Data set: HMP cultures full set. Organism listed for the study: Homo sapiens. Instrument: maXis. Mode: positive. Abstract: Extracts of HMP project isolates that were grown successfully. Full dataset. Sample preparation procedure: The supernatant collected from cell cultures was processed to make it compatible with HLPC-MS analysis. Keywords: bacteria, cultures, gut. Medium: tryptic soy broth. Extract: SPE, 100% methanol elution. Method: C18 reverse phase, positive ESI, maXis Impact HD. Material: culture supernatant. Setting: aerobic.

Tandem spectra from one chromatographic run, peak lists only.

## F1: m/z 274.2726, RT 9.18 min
<peaks>
88.0688 645
162.0744 366
173.1206 516
198.0956 430
213.1059 516
230.1289 409
255.2385 473
256.2516 667
259.0956 387
274.2705 10000
</peaks>

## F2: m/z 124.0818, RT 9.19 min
<peaks>
82.0581 539
83.0559 674
96.0741 620
106.0675 512
112.0265 539
124.0814 10000
</peaks>

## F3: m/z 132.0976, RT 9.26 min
<peaks>
85.0383 418
86.0570 627
86.0888 10000
97.0047 993
98.0003 1498
104.0471 435
106.0076 453
110.0104 488
112.0154 592
115.9586 575
118.0177 540
121.0142 679
121.9600 1185
132.0980 5469
</peaks>

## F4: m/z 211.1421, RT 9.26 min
<peaks>
83.0445 977
83.0752 804
86.0906 1724
129.0433 603
131.0242 374
154.0830 747
155.1495 833
158.0794 1178
168.0769 575
169.0626 632
183.1463 2271
194.1131 603
195.0879 460
211.1437 10000
</peaks>

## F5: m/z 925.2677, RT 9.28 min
<peaks>
223.0614 3711
225.0402 2323
285.0087 1742
297.0814 2330
299.0623 4465
355.0709 5386
359.0294 2686
371.1001 10000
372.1017 3357
373.0957 2233
429.0890 2240
445.1192 5010
446.1179 1915
922.0082 5439
</peaks>

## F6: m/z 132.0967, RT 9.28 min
<peaks>
86.0887 10000
87.9943 485
91.9315 620
97.0023 593
106.0010 916
107.0054 296
123.9598 378
132.0994 3181
</peaks>

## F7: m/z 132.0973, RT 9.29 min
<peaks>
86.0896 10000
87.0920 668
97.0037 2151
98.0008 756
106.0055 552
107.0063 3721
109.0183 640
111.0164 1686
112.0099 814
121.9604 2559
132.0979 4128
</peaks>

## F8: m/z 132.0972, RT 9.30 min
<peaks>
86.0903 10000
88.9943 503
97.0036 772
98.0013 872
103.0497 319
106.0102 1560
107.0048 1208
108.0058 503
110.0124 939
111.0170 621
118.9628 352
121.9581 621
132.0961 2734
</peaks>

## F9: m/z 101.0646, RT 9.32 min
<peaks>
88.9941 1604
98.0032 576
101.0651 10000
</peaks>

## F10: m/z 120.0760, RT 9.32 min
<peaks>
91.0473 1488
103.0480 2512
105.0630 3489
120.0753 10000
</peaks>

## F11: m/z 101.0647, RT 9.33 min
<peaks>
97.9988 535
101.0644 10000
</peaks>

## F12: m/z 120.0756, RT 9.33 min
<peaks>
92.0527 692
103.0481 2461
105.0603 1538
120.0758 10000
</peaks>

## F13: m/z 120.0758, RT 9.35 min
<peaks>
103.0248 423
105.0666 446
117.9545 376
120.0774 10000
</peaks>

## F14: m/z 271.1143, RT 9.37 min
<peaks>
133.9517 534
139.1040 725
148.0872 840
157.0787 649
181.1136 764
201.0771 1030
211.0946 725
225.1005 725
233.0780 1565
235.2084 801
252.2289 611
269.1011 764
271.1159 10000
</peaks>

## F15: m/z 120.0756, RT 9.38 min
<peaks>
79.0484 1255
93.0581 627
103.0533 2385
106.0355 1298
120.0754 10000
</peaks>

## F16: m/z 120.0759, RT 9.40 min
<peaks>
103.0481 1512
105.0631 1993
117.9636 447
120.0760 10000
</peaks>

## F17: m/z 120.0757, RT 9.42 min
<peaks>
95.9269 489
102.0474 902
103.0498 3157
105.0605 1354
114.9731 677
120.0755 10000
</peaks>

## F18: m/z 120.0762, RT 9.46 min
<peaks>
103.0489 2007
105.0422 850
105.0645 2822
106.0107 1700
109.0209 1565
120.0758 10000
</peaks>

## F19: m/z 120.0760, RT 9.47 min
<peaks>
93.0723 988
95.0412 864
97.0054 803
100.0035 1080
105.0625 525
106.0095 1142
120.0772 10000
</peaks>

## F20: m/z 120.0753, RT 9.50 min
<peaks>
103.0487 1996
105.0617 1917
120.0759 10000
</peaks>

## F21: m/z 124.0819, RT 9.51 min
<peaks>
75.9349 227
80.0507 194
105.9505 251
106.0658 235
116.9680 138
124.0825 10000
</peaks>

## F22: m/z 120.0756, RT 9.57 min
<peaks>
97.0015 1528
104.0537 926
105.0631 1250
107.0063 1296
120.0756 10000
</peaks>

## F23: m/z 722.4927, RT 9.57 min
<peaks>
251.0452 1070
327.0811 1528
439.1685 786
439.2125 1572
495.2639 5479
496.2643 939
551.3239 1223
552.3323 1528
607.3945 3188
663.4509 6309
664.4562 2510
685.4353 10000
686.4357 3516
719.4782 983
</peaks>

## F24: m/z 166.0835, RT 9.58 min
<peaks>
103.0514 528
104.0545 330
107.0447 308
120.0751 10000
121.0852 352
124.0821 1508
125.0736 253
131.0448 572
139.1137 352
</peaks>

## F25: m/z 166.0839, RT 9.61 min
<peaks>
103.0486 827
105.0399 278
120.0755 10000
121.0804 1232
124.0758 363
125.0689 253
147.0395 219
148.0729 219
149.0583 405
149.0888 202
</peaks>

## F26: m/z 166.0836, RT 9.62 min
<peaks>
103.0469 253
107.0433 285
108.0445 359
120.0754 10000
121.0802 1394
124.0817 1594
149.0567 1014
150.1228 370
152.0926 327
166.0835 3210
</peaks>

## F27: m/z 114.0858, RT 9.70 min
<peaks>
74.9284 858
96.0590 778
96.0723 563
98.9958 778
114.0866 10000
</peaks>

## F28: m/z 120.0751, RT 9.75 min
<peaks>
91.0474 750
93.0662 1143
103.0465 2000
120.0745 10000
</peaks>

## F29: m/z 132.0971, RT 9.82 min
<peaks>
86.0893 10000
87.9943 723
101.0050 393
109.0105 444
110.0143 444
111.0148 317
115.9590 571
121.9610 317
122.9641 381
132.0945 1586
</peaks>

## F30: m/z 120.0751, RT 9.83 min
<peaks>
93.0641 337
103.0479 1217
105.0648 1349
106.9155 367
120.0757 10000
</peaks>

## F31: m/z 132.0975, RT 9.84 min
<peaks>
86.0897 10000
87.0915 607
96.9992 947
106.0164 753
107.0045 583
111.0130 1481
120.0184 947
121.9583 1699
132.0964 8398
</peaks>

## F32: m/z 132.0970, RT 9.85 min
<peaks>
78.9920 671
86.0684 419
86.0892 10000
87.9983 629
88.0960 398
97.0017 1698
98.0005 1111
116.0599 545
121.9575 482
132.0981 1949
</peaks>

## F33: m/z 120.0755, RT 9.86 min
<peaks>
80.9407 289
95.0370 391
103.0478 1027
105.0350 318
105.0624 376
120.0767 10000
</peaks>

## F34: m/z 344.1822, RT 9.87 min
<peaks>
80.9450 1044
81.0221 1076
84.0360 949
116.0641 10000
133.0531 1234
164.0890 1076
187.1508 1013
201.1188 2500
210.0451 1202
217.0820 918
227.0963 1266
229.1149 3545
244.1183 1076
270.0946 918
</peaks>

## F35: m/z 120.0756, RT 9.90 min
<peaks>
91.0490 972
93.0643 992
103.0472 2896
105.0675 486
117.9583 729
120.0752 10000
</peaks>

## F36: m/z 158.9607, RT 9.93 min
<peaks>
90.9705 10000
97.0694 799
101.0523 645
105.0603 515
130.0799 721
158.9595 748
</peaks>

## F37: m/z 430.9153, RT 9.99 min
<peaks>
80.9418 324
90.9698 2314
129.0242 264
158.9612 1271
162.9911 288
184.8873 228
226.9496 10000
230.9974 384
238.1117 336
318.8716 252
362.9392 216
371.9688 348
400.1906 312
429.2874 695
</peaks>

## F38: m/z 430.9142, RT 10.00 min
<peaks>
85.0933 261
90.9700 3579
91.9743 620
108.9814 272
158.9620 3091
184.8889 272
226.9502 10000
227.9536 631
234.0805 435
296.1165 250
330.1674 229
363.0180 229
365.1077 250
429.3242 294
</peaks>

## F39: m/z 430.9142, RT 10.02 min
<peaks>
88.9899 358
90.9701 3582
143.0086 343
158.9604 2056
159.1034 452
194.9995 405
226.9492 10000
227.9526 436
228.9516 529
237.0518 436
267.0380 358
311.3052 405
320.8529 358
428.2815 436
</peaks>

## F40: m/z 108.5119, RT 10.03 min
<peaks>
77.9920 1311
85.9976 960
86.9964 3091
87.9968 3489
88.9962 820
93.9465 539
95.0023 750
96.0024 3044
97.0031 3584
97.0501 586
98.0030 2272
100.0052 750
106.0087 10000
107.0064 586
</peaks>

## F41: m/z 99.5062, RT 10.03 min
<peaks>
86.9976 754
87.9971 1589
88.9942 323
96.0032 635
97.0030 10000
98.0017 698
</peaks>
